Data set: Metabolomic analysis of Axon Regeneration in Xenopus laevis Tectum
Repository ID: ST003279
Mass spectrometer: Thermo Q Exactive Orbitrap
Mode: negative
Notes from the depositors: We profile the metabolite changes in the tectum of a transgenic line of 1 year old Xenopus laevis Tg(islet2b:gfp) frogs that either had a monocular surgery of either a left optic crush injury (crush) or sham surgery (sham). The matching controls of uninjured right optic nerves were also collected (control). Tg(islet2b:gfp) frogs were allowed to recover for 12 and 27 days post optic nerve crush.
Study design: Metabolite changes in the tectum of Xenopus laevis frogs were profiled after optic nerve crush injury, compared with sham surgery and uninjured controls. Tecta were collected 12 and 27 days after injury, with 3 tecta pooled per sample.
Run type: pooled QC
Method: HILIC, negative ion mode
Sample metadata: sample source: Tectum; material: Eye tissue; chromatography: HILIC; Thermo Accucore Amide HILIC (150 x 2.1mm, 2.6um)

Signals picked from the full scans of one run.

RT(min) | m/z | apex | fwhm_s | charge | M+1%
1.37 | 195.7377 | 3.1e3 | 20 | - | -
1.37 | 195.8400 | 3.0e3 | 16 | - | -
1.37 | 199.7753 | 1.8e3 | 9 | - | -
1.37 | 286.0896 | 1.8e3 | 20 | - | -
1.37 | 195.9055 | 1.5e3 | 14 | - | -
1.37 | 195.7970 | 1.5e3 | 7 | - | -
1.37 | 309.1016 | 1.5e3 | 50 | - | -
1.37 | 170.8834 | 1.3e3 | 12 | - | -
1.40 | 139.0010 | 1.8e4 | 9 | - | -
1.40 | 212.8843 | 1.7e4 | 12 | - | -
1.40 | 249.8489 | 1.4e4 | 16 | - | -
1.40 | 190.9279 | 1.2e4 | 10 | - | -
1.40 | 251.8460 | 8.1e3 | 16 | - | -
1.40 | 220.8343 | 7.5e3 | 18 | - | -
1.40 | 224.9086 | 7.3e3 | 12 | - | -
1.40 | 239.9035 | 6.0e3 | 9 | - | -
1.40 | 91.0043 | 5.4e3 | 9 | - | -
1.40 | 228.8208 | 4.3e3 | 19 | - | -
1.40 | 168.8863 | 3.9e3 | 12 | - | -
1.40 | 84.9894 | 3.4e3 | 19 | - | -
1.40 | 213.9162 | 2.3e3 | 11 | - | -
1.40 | 292.8966 | 2.3e3 | 11 | - | -
1.40 | 109.9983 | 1.6e3 | 20 | - | -
1.40 | 180.8304 | 1.1e3 | 11 | - | -
1.40 | 180.8130 | 8.2e2 | 12 | - | -
1.40 | 484.2642 | 7.3e2 | 18 | - | -
1.45 | 197.7914 | 1.7e3 | 27 | - | -
1.45 | 195.7947 | 1.3e3 | 53 | - | -
1.45 | 199.7884 | 7.4e2 | 11 | - | -
1.48 | 199.7983 | 4.4e3 | 51 | - | -
1.48 | 225.8272 | 3.4e3 | 18 | - | -
1.48 | 195.8255 | 1.4e3 | 44 | - | -
1.48 | 227.8243 | 1.4e3 | 24 | - | -
1.48 | 789.5122 | 1.2e3 | 31 | - | -
1.48 | 197.8274 | 9.2e2 | 25 | - | -
1.51 | 245.8948 | 1.5e4 | 20 | - | -
1.51 | 160.8384 | 5.6e3 | 7 | - | -
1.51 | 173.0844 | 3.5e3 | 26 | - | -
1.51 | 247.8912 | 1.6e3 | 64 | - | -
1.51 | 316.9214 | 1.3e3 | 17 | - | -
